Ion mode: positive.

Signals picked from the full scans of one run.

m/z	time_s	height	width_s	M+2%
490.812	636	8.5e3	2	-
416.780	636	8.1e3	2	-
257.939	636	8.1e3	3	-
750.037	636	7.6e3	1	-
336.220	636	7.3e3	1	-
723.050	636	7.3e3	1	-
794.072	636	7.2e3	2	-
842.519	636	7.0e3	2	-
773.061	636	6.9e3	1	-
461.800	636	6.9e3	1	-
463.739	636	6.5e3	2	-
346.257	636	6.3e3	2	-
456.759	636	6.2e3	1	-
522.357	636	6.2e3	2	-
360.849	636	6.2e3	2	-
410.763	636	6.1e3	2	-
625.519	636	6.1e3	3	-
583.509	636	6.1e3	2	-
401.764	636	5.9e3	1	-
784.065	636	5.8e3	2	-
861.618	636	5.7e3	2	-
473.738	636	5.6e3	2	-
775.038	636	5.4e3	1	-
762.029	636	5.4e3	1	-
476.308	636	5.3e3	3	-
199.952	636	4.3e3	2	-
585.521	636	3.9e3	2	-
484.284	636	3.8e3	2	-
373.755	636	3.4e3	2	-
692.564	636	3.4e3	1	-
295.169	636	3.2e3	3	-
719.427	636	3.2e3	1	-
435.314	636	2.9e3	2	-
577.519	637	1.9e4	3	-
381.741	637	1.8e4	3	-
700.528	637	1.7e4	3	-
627.534	637	1.7e4	3	-
380.266	637	1.4e4	3	-
815.695	637	1.3e4	2	-
736.586	637	1.1e4	2	-
394.748	637	1.1e4	3	-
378.750	637	9.6e3	3	-
605.550	637	9.3e3	3	-
242.913	637	9.3e3	5	-
575.506	637	8.7e3	3	-
331.843	637	8.5e3	10	-
408.768	637	7.8e3	2	-
422.228	637	7.1e3	3	-
759.050	637	6.7e3	2	-
611.538	637	6.2e3	3	-
406.285	637	5.3e3	2	-
391.258	637	4.9e3	2	-
369.745	637	4.6e3	3	-
609.524	637	4.0e3	2	-
464.352	637	3.6e3	2	-
247.894	637	1.8e4	8	-
421.226	637	1.3e4	3	-
472.736	637	1.1e4	2	-
100.957	637	1.1e4	5	-
337.180	637	1.0e4	3	-
289.891	637	8.6e3	2	-
143.982	637	8.3e3	2	-
370.246	637	8.0e3	3	-
378.209	637	6.8e3	2	-
485.745	637	6.3e3	3	-
803.498	637	5.3e3	2	-
434.303	637	4.4e3	2	-
886.521	637	3.9e3	3	-
248.900	637	1.2e4	19	-
420.763	637	1.2e4	3	-
370.747	637	7.5e3	3	-
335.167	637	7.2e3	3	-
406.750	637	6.8e3	2	-
243.922	637	4.3e3	20	-
432.765	637	4.1e3	2	-
388.260	637	3.8e3	2	-
359.166	637	3.5e3	2	-
417.846	637	3.5e3	9	-
269.919	637	3.4e3	17	-
376.826	637	3.3e3	5	-
861.510	637	3.3e3	2	-
420.258	637	3.2e3	3	-
429.214	637	3.2e3	2	-
479.724	637	3.2e3	2	-
202.895	637	3.1e3	17	-
269.603	637	2.9e3	2	-
167.986	638	6.5e3	4	-
231.898	638	6.3e3	4	-
955.436	638	5.7e3	3	-
481.231	638	5.3e3	2	-
265.900	638	4.7e3	10	-
480.722	638	4.5e3	3	-
213.888	638	3.6e3	3	-
963.470	638	3.2e3	2	-
481.725	638	3.1e3	3	-
126.971	638	1.3e4	3	-
943.405	638	1.0e4	2	-
369.350	638	1.0e4	4	-
953.427	638	9.6e3	2	-
279.859	638	6.8e3	3	-
225.911	638	6.8e3	4	-
254.915	638	5.0e3	3	-
466.217	638	4.1e3	3	-
389.722	638	3.8e3	3	-
419.758	638	3.5e3	2	-
981.450	638	3.5e3	2	-
238.943	638	3.3e3	4	-
525.855	638	3.1e3	5	-
482.830	638	3.1e3	6	-
359.817	638	3.0e3	3	-
281.858	638	2.8e3	2	-
241.884	638	2.1e4	3	-
124.957	638	1.4e4	5	-
246.861	638	1.1e4	5	-
523.851	638	1.0e4	5	-
303.885	638	8.6e3	7	-
140.994	638	8.1e3	7	-
108.962	638	6.1e3	5	-
99.513	638	5.9e3	7	-
163.098	638	5.8e3	6	-
155.975	638	5.8e3	6	-
504.833	638	5.2e3	8	-
363.788	638	5.1e3	17	-
294.864	638	4.5e3	4	-
263.888	638	4.3e3	5	-
527.847	638	4.1e3	6	-
500.841	638	4.0e3	9	-
296.860	638	3.5e3	4	-
117.959	638	3.4e3	6	-
189.113	638	3.2e3	5	-
295.868	638	3.2e3	3	-
541.865	638	2.9e3	5	-
276.895	639	2.0e4	19	-
90.507	639	1.9e4	6	-
138.994	639	1.7e4	4	-
523.857	639	1.1e4	5	-
133.927	639	1.0e4	3	-
261.891	639	1.0e4	6	-
278.894	639	7.6e3	7	-
91.505	639	6.8e3	6	-
165.112	639	6.0e3	6	-
156.985	639	4.9e3	3	-
135.992	639	4.8e3	4	-
194.153	639	4.7e3	3	-
280.887	639	3.0e3	2	-
100.511	639	2.9e3	6	-
348.825	639	2.8e3	19	-
486.821	639	1.0e4	6	-
127.969	639	7.6e3	3	-
136.463	639	5.6e3	8	-
256.938	639	5.3e3	2	-
149.081	639	4.2e3	6	-
72.938	639	3.3e3	21	-
111.983	639	2.1e4	15	-
68.994	639	1.2e4	11	-
98.513	639	1.2e4	14	-
125.083	639	8.1e3	7	-
90.008	639	5.5e3	12	-
186.956	639	5.3e3	8	-
195.992	639	3.7e3	9	-
245.914	639	3.5e3	8	-
115.978	640	1.2e4	12	-
127.965	640	7.0e3	4	-
304.893	640	3.3e3	12	-
61.008	640	5.3e3	8	-
184.985	640	3.8e3	5	-
88.509	640	2.8e3	12	-
81.521	640	1.7e4	8	-
275.888	640	1.4e4	9	-
149.957	640	5.6e3	7	-
129.067	640	3.5e3	7	-
244.946	641	4.8e3	10	-
154.003	641	3.3e3	16	-
112.957	641	1.5e4	13	-
176.971	641	1.2e4	18	-
392.815	641	1.1e4	8	-
223.990	641	3.4e3	4	-
347.817	641	1.9e4	14	-
239.966	641	1.2e4	8	-
191.939	641	3.7e3	5	-
167.548	641	2.9e3	11	-
260.925	642	2.1e4	12	-
237.907	642	5.6e3	5	-
365.828	642	3.2e3	15	-
297.875	642	6.0e3	13	-
167.012	643	1.9e4	17	-
282.907	643	3.2e3	7	-
236.939	643	5.9e3	9	-
82.015	643	4.1e3	14	-
325.870	643	3.4e3	11	-
208.943	643	1.5e4	16	-
372.869	643	3.7e3	9	-
388.842	643	3.5e3	14	-
344.873	643	3.2e3	7	-
142.976	644	1.7e4	14	-
148.976	644	5.9e3	17	-
237.910	644	4.7e3	2	-
223.987	644	3.0e3	8	-
298.878	644	3.0e3	19	-
226.955	644	2.9e3	16	-
